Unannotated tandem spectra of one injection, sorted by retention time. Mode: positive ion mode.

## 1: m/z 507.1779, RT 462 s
177.0569  100 / 178.0582  13 / 181.0877  4 / 335.0031  5 / 339.1051  23 / 340.1152  7 / 401.0868  5

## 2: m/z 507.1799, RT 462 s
85.0302  5 / 145.0261  7 / 169.1288  4 / 177.0544  100 / 178.0560  13 / 321.1472  5 / 331.0790  7 / 339.1081  21

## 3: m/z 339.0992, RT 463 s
123.0442  100 / 135.0460  7 / 145.0284  7 / 149.0242  17 / 177.0553  19 / 311.0914  6

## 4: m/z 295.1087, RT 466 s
69.0336  100 / 70.0368  12 / 127.0389  67 / 159.0814  12 / 175.0754  12 / 181.0856  21 / 187.0689  18 / 188.0857  8 / 202.1008  47 / 218.0957  16 / 232.1154  10 / 233.0811  8 / 235.0961  8 / 277.1166  10

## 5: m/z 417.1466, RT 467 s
153.0603  19 / 159.0437  28 / 167.0353  39 / 168.0414  8 / 173.0743  9 / 181.0859  100 / 182.0870  13 / 191.0713  13 / 219.0644  25 / 221.0736  12 / 249.1102  8 / 387.1694  9 / 388.1268  9 / 417.1464  11

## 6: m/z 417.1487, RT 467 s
153.0563  14 / 159.0454  16 / 167.0363  24 / 181.0865  100 / 182.0918  9 / 191.0679  11 / 195.0681  9 / 219.0663  15 / 221.0786  7 / 249.1114  6 / 306.0743  5 / 353.0850  5 / 356.1325  7 / 387.1411  14

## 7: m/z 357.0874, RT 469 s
123.0453  11 / 131.0549  16 / 135.0429  21 / 137.0245  18 / 149.0219  100 / 150.0281  10 / 151.0372  12 / 161.0583  33 / 201.0505  9 / 251.0658  9 / 263.0717  19 / 291.0572  10 / 293.0802  13 / 321.0753  9

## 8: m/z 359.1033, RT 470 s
123.0437  24 / 131.0483  24 / 135.0433  14 / 137.0237  100 / 138.0232  11 / 139.0400  10 / 149.0230  77 / 150.0292  11 / 161.0590  13 / 177.0559  12 / 189.0538  21 / 201.0549  18 / 263.0699  12 / 291.0618  10

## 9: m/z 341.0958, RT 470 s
123.0438  100 / 124.0487  8 / 135.0441  99 / 136.0468  6 / 137.0227  12 / 149.0229  59 / 150.0258  4 / 305.0866  5 / 311.0932  12

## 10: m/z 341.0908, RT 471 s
123.0441  60 / 135.0435  100 / 136.0490  6 / 137.0244  9 / 149.0231  35 / 161.0612  4 / 311.0904  4

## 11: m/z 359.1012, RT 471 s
123.0429  16 / 131.0480  10 / 132.0508  8 / 135.0444  24 / 137.0235  100 / 138.0312  10 / 139.0391  9 / 149.0229  34 / 157.0652  12 / 161.0554  11 / 187.0736  13 / 189.0525  10 / 235.0713  6 / 293.0789  7

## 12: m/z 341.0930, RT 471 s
123.0444  49 / 135.0442  100 / 136.0488  12 / 137.0249  10 / 149.0234  27 / 161.0567  5 / 311.0883  6

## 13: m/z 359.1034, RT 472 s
81.0350  5 / 123.0439  10 / 131.0481  11 / 135.0438  31 / 137.0240  100 / 138.0291  10 / 149.0254  22 / 157.0660  11 / 161.0589  8 / 187.0786  7 / 189.0537  11 / 293.0801  10 / 305.0851  5 / 311.0904  6

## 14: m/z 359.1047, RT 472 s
123.0437  11 / 131.0491  4 / 135.0446  27 / 137.0235  100 / 139.0368  9 / 149.0218  17 / 157.0645  10 / 175.0747  5 / 177.0548  6 / 187.0777  7 / 189.0532  8 / 201.0538  7 / 293.0782  8 / 311.0990  5

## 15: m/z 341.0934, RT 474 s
123.0443  36 / 135.0442  100 / 136.0488  9 / 137.0238  11 / 149.0229  20 / 311.0895  6

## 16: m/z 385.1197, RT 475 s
135.0416  10 / 149.0238  58 / 150.0296  8 / 151.0756  11 / 165.0553  100 / 166.0602  10 / 167.0707  14 / 177.0877  9 / 181.0837  10 / 189.0525  9 / 195.0642  19 / 205.0860  18 / 325.1122  7 / 355.1130  39

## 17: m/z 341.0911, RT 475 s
123.0446  30 / 135.0442  100 / 136.0499  10 / 137.0233  12 / 143.0481  5 / 149.0230  20 / 311.0888  5

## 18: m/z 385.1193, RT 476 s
135.0425  6 / 139.0754  8 / 149.0234  55 / 150.0294  6 / 151.0361  9 / 151.0750  11 / 165.0564  100 / 166.0579  9 / 167.0698  7 / 189.0510  9 / 205.0855  23 / 325.1005  8 / 355.1153  41 / 356.1245  10

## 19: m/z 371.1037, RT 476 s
123.0443  100 / 124.0441  8 / 135.0429  5 / 135.0844  5 / 137.0224  5 / 149.0244  34 / 150.0281  5 / 153.0554  32 / 154.0566  6 / 165.0578  8 / 179.0333  17 / 187.0714  5 / 219.0716  4 / 341.1009  10

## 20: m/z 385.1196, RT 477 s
149.0243  52 / 150.0293  7 / 151.0384  12 / 151.0760  6 / 165.0547  100 / 166.0586  9 / 167.0679  10 / 177.0912  6 / 189.0557  7 / 205.0865  15 / 233.0814  5 / 325.1053  6 / 355.1188  35 / 356.1188  9

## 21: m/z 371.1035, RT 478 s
123.0445  100 / 124.0484  7 / 149.0224  9 / 153.0534  12 / 165.0544  14 / 179.0344  16 / 189.0496  4 / 219.0659  4 / 341.1006  7

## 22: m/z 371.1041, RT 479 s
123.0441  100 / 124.0479  9 / 149.0240  6 / 153.0548  7 / 165.0553  10 / 179.0345  16 / 341.1013  8

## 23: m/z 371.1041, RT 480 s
123.0442  100 / 124.0478  9 / 149.0231  8 / 153.0555  10 / 165.0550  11 / 179.0340  17 / 219.0656  4 / 233.0800  4 / 341.1026  9

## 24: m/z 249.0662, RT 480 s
71.0473  21 / 93.0333  31 / 129.0704  100 / 130.0716  21 / 135.0441  38 / 145.0636  27 / 151.0366  33 / 157.0660  32 / 173.0560  20 / 185.0613  36 / 186.0680  61 / 187.0766  23 / 189.0542  78 / 231.0668  26

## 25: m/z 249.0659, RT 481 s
71.0485  19 / 93.0332  21 / 117.0718  23 / 129.0695  100 / 131.0476  21 / 135.0438  61 / 145.0670  21 / 151.0410  26 / 157.0643  24 / 173.0607  22 / 185.0608  41 / 186.0663  48 / 189.0560  53 / 231.0690  24

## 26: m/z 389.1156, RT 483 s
123.0427  20 / 135.0448  29 / 149.0228  13 / 153.0551  34 / 165.0534  23 / 167.0337  100 / 179.0335  33 / 189.0486  14 / 201.0578  11 / 203.0704  21 / 207.0656  14 / 219.0644  21 / 341.0931  21 / 371.0956  14

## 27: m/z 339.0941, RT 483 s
123.0443  51 / 135.0449  100 / 137.0210  11 / 145.0285  7 / 149.0235  39 / 177.0553  17 / 189.0563  5 / 311.0907  9

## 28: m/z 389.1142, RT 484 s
123.0451  9 / 135.0441  22 / 153.0565  23 / 167.0353  100 / 168.0375  10 / 179.0351  13 / 203.0701  14 / 207.0620  10 / 219.0659  22 / 231.0644  11 / 295.0951  9 / 311.0972  9 / 341.1140  12 / 371.1107  10

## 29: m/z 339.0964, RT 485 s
123.0445  47 / 135.0447  100 / 136.0555  5 / 137.0252  10 / 145.0281  8 / 149.0236  38 / 177.0556  22 / 178.0581  7 / 189.0607  4 / 311.0907  7

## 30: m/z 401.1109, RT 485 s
135.0416  10 / 149.0243  45 / 150.0284  10 / 151.0779  12 / 153.0548  69 / 165.0545  100 / 166.0556  18 / 177.0521  20 / 179.0354  18 / 193.0823  16 / 207.0635  8 / 353.1086  13 / 355.1143  16 / 371.1035  9

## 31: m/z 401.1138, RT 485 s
149.0241  44 / 151.0741  7 / 153.0547  85 / 159.0445  11 / 165.0562  100 / 177.0540  21 / 179.0301  14 / 193.0882  11 / 207.0673  9 / 219.0700  8 / 233.0741  8 / 355.1108  16 / 371.1465  8 / 401.1169  18

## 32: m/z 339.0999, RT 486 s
99.0442  4 / 123.0446  71 / 135.0451  100 / 137.0226  21 / 145.0280  13 / 149.0240  46 / 161.0579  6 / 177.0547  29 / 178.0589  5 / 191.0708  4 / 247.0784  6 / 305.0791  6 / 311.0858  10

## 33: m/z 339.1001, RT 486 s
123.0445  65 / 135.0439  100 / 137.0258  21 / 145.0276  6 / 149.0229  39 / 177.0575  16 / 189.0545  5 / 311.0837  7

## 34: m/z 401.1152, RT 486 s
135.0414  8 / 149.0235  75 / 153.0566  63 / 154.0562  9 / 165.0555  100 / 167.0660  8 / 173.0673  10 / 177.0553  32 / 179.0315  31 / 189.0944  19 / 203.0657  10 / 231.0608  12 / 355.1210  17 / 371.1015  12

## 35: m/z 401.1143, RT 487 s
149.0230  53 / 151.0757  20 / 153.0557  44 / 165.0546  100 / 166.0574  9 / 173.0592  8 / 177.0543  18 / 179.0340  12 / 189.0898  8 / 207.0628  12 / 355.1222  11 / 356.1180  8 / 365.1484  8 / 371.1156  12

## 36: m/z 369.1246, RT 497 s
123.0419  13 / 135.0439  100 / 137.0582  34 / 147.0399  6 / 149.0214  19 / 153.0564  14 / 159.0467  6 / 165.0544  14 / 167.0324  9 / 173.0660  5 / 203.0691  9 / 221.0836  5 / 341.0998  16 / 351.1278  6

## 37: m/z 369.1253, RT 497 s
123.0449  23 / 135.0449  100 / 137.0596  53 / 149.0215  30 / 153.0551  30 / 165.0569  16 / 167.0415  14 / 173.0645  14 / 215.0669  22 / 219.0756  11 / 298.0832  11 / 311.1180  10 / 320.1095  12 / 341.1078  23

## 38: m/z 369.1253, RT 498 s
123.0444  23 / 135.0439  100 / 137.0603  54 / 149.0233  30 / 165.0536  39 / 167.0357  13 / 173.0599  16 / 179.0321  12 / 215.0751  18 / 245.0740  17 / 319.0979  12 / 321.1047  14 / 341.1037  17 / 351.1295  10

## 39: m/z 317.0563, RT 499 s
159.1432  4 / 168.0056  5 / 302.0411  100 / 303.0483  16

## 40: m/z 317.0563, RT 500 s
168.0087  6 / 302.0440  100 / 303.0453  17

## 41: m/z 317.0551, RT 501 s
302.0426  100 / 303.0413  10 / 304.0452  5

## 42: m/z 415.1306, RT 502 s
139.0472  4 / 153.0531  7 / 165.0554  100 / 166.0574  7 / 167.0692  10 / 179.0333  37 / 181.0509  6 / 205.0850  10 / 219.0652  17 / 247.0623  6 / 324.1194  4 / 339.1345  5 / 355.1058  5 / 385.1318  33

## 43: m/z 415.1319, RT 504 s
139.0749  6 / 165.0552  100 / 165.1200  4 / 166.0573  8 / 167.0690  9 / 179.0349  37 / 181.0535  7 / 205.0858  22 / 219.0679  17 / 233.0779  7 / 247.0606  14 / 356.1239  6 / 385.1321  37 / 386.1317  7

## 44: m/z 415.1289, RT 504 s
149.0253  9 / 151.0763  7 / 165.0556  100 / 166.0561  7 / 167.0724  9 / 177.0877  8 / 179.0327  38 / 180.0346  7 / 203.0697  6 / 205.0893  14 / 219.0661  16 / 247.0616  8 / 385.1276  37 / 386.1401  10

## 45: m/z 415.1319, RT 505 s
81.0351  6 / 139.0735  5 / 149.0269  8 / 165.0545  100 / 166.0610  14 / 167.0668  7 / 179.0346  29 / 203.0717  6 / 205.0861  13 / 219.0644  23 / 233.0752  11 / 233.1088  7 / 355.1197  6 / 385.1277  38

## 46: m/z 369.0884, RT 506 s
135.0453  7 / 149.0239  100 / 150.0260  8 / 151.0388  16 / 189.0555  12 / 217.0508  5 / 339.0871  27 / 340.0901  6

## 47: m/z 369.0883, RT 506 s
135.0436  5 / 149.0239  100 / 150.0274  10 / 151.0395  16 / 189.0554  12 / 217.0494  4 / 309.0745  4 / 339.0873  30 / 340.0896  7

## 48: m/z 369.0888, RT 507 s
135.0446  5 / 149.0236  100 / 150.0271  8 / 151.0386  17 / 189.0553  11 / 217.0494  5 / 309.0760  5 / 339.0867  28 / 340.0877  5

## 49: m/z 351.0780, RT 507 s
135.0442  100 / 136.0445  8 / 149.0246  81 / 150.0251  5 / 163.0697  5 / 171.0442  8 / 173.0627  5 / 201.0537  14 / 202.0507  7 / 246.1070  5 / 251.0715  7 / 263.0720  5 / 323.0877  9

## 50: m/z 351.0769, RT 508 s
135.0423  100 / 136.0486  6 / 143.0476  7 / 149.0215  95 / 150.0293  5 / 171.0420  8 / 173.0635  8 / 201.0576  17 / 223.1124  5 / 237.0852  10 / 294.0916  6 / 297.1456  5 / 323.0928  28 / 324.0932  5

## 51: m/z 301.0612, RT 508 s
165.0842  13 / 286.0455  100 / 287.0453  19

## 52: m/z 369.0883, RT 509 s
135.0440  6 / 149.0236  100 / 150.0274  9 / 151.0391  16 / 189.0556  12 / 217.0510  4 / 309.0768  4 / 339.0866  28 / 340.0896  6

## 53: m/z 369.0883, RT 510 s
135.0450  5 / 149.0238  100 / 150.0277  8 / 151.0392  15 / 189.0551  11 / 339.0865  28 / 340.0889  7

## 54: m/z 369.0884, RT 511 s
135.0443  6 / 149.0238  100 / 150.0275  8 / 151.0391  15 / 189.0550  12 / 217.0495  4 / 309.0738  5 / 339.0861  28 / 340.0917  6

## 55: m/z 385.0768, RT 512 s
135.0412  12 / 149.0233  100 / 150.0264  5 / 151.0415  15 / 161.0602  5 / 165.0524  16 / 177.0549  15 / 189.0543  11 / 191.0798  5 / 217.0482  6 / 309.0853  5 / 339.0891  27 / 340.0876  6 / 340.1893  4

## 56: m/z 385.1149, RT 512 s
135.0445  17 / 149.0241  100 / 150.0293  9 / 151.0394  15 / 165.0546  25 / 166.0557  5 / 177.0552  10 / 189.0545  9 / 191.0384  8 / 195.0675  6 / 201.0578  5 / 217.0542  8 / 339.0865  26 / 355.1217  8

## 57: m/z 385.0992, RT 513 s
123.0468  6 / 135.0450  18 / 143.0492  7 / 147.0439  7 / 149.0247  100 / 151.0412  18 / 165.0550  27 / 173.0604  7 / 177.0532  14 / 189.0546  18 / 191.0360  6 / 217.0497  6 / 339.0838  33 / 355.1095  11

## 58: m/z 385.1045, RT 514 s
123.0449  8 / 135.0444  17 / 147.0467  8 / 149.0244  100 / 150.0280  12 / 151.0400  16 / 151.0699  7 / 165.0549  32 / 177.0530  23 / 189.0562  16 / 195.0613  8 / 309.0754  7 / 339.0847  28 / 355.1203  7

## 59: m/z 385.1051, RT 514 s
135.0428  14 / 149.0230  100 / 150.0302  7 / 151.0367  7 / 151.0791  7 / 165.0520  30 / 167.0712  11 / 177.0527  12 / 189.0562  6 / 189.0742  7 / 191.0298  5 / 201.0512  6 / 339.0860  23 / 355.1098  10

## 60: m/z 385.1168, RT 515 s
135.0453  12 / 136.0472  5 / 147.0428  10 / 149.0233  100 / 150.0295  9 / 151.0355  7 / 151.0798  5 / 165.0580  26 / 167.0710  17 / 173.0594  4 / 177.0536  11 / 189.0526  10 / 339.0921  14 / 355.1160  9

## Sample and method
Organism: Eremophila calorhabdos
Instrument: micrOTOF-Q II
Sample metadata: phylogenetic clade: h14; material: leaf extract; setting: eremean
Study: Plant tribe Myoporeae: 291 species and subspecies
